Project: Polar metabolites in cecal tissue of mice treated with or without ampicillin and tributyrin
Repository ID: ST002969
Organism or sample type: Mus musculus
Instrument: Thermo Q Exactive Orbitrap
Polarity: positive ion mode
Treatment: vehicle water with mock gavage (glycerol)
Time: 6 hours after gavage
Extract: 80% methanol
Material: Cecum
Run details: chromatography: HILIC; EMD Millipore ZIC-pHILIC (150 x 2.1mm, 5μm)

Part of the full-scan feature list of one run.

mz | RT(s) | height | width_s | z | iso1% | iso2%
231.134 | 496 | 8.7e4 | 23 | - | - | -
171.185 | 496 | 8.2e4 | 92 | - | - | -
115.086 | 496 | 7.4e4 | 44 | - | - | -
216.087 | 496 | 6.9e4 | 21 | - | - | -
197.078 | 496 | 6.8e4 | 8 | - | - | -
461.254 | 496 | 7.7e4 | 17 | 1 | 19 | -
197.128 | 498 | 8.1e4 | 19 | - | - | -
274.140 | 498 | 7.0e4 | 19 | - | - | -
206.092 | 498 | 6.1e4 | 10 | - | - | -
178.072 | 500 | 4.6e5 | 19 | - | - | -
307.151 | 500 | 2.9e5 | 27 | - | - | -
182.104 | 500 | 2.6e5 | 23 | - | - | -
55.029 | 500 | 1.5e5 | 10 | - | - | -
137.097 | 500 | 1.3e5 | 11 | - | - | -
113.071 | 500 | 7.6e4 | 15 | - | - | -
70.065 | 500 | 7.5e4 | 96 | - | - | -
222.149 | 500 | 5.3e4 | 15 | - | - | -
72.979 | 502 | 5.0e5 | 10 | - | - | -
176.005 | 502 | 3.2e5 | 21 | - | - | -
311.040 | 502 | 2.1e5 | 21 | - | - | -
156.102 | 502 | 1.7e5 | 25 | - | - | -
169.061 | 502 | 1.2e5 | 31 | - | - | -
274.081 | 502 | 9.8e4 | 19 | - | - | -
67.029 | 502 | 7.6e4 | 13 | - | - | -
200.054 | 504 | 2.5e5 | 19 | - | - | -
200.091 | 504 | 1.4e5 | 21 | - | - | -
196.097 | 504 | 1.3e5 | 25 | - | - | -
144.048 | 504 | 1.2e5 | 92 | - | - | -
154.061 | 504 | 1.0e5 | 23 | - | - | -
110.035 | 504 | 9.3e4 | 10 | - | - | -
229.097 | 504 | 7.8e4 | 17 | - | - | -
495.238 | 504 | 5.6e4 | 19 | 1 | 27 | -
177.000 | 506 | 3.7e5 | 21 | - | - | -
140.070 | 506 | 2.8e5 | 11 | - | - | -
188.092 | 506 | 1.6e5 | 31 | - | - | -
195.088 | 506 | 1.4e5 | 46 | - | - | -
55.029 | 506 | 1.3e5 | 8 | - | - | -
154.072 | 506 | 1.2e5 | 15 | - | - | -
236.150 | 506 | 7.8e4 | 21 | - | - | -
241.106 | 506 | 6.9e4 | 11 | - | - | -
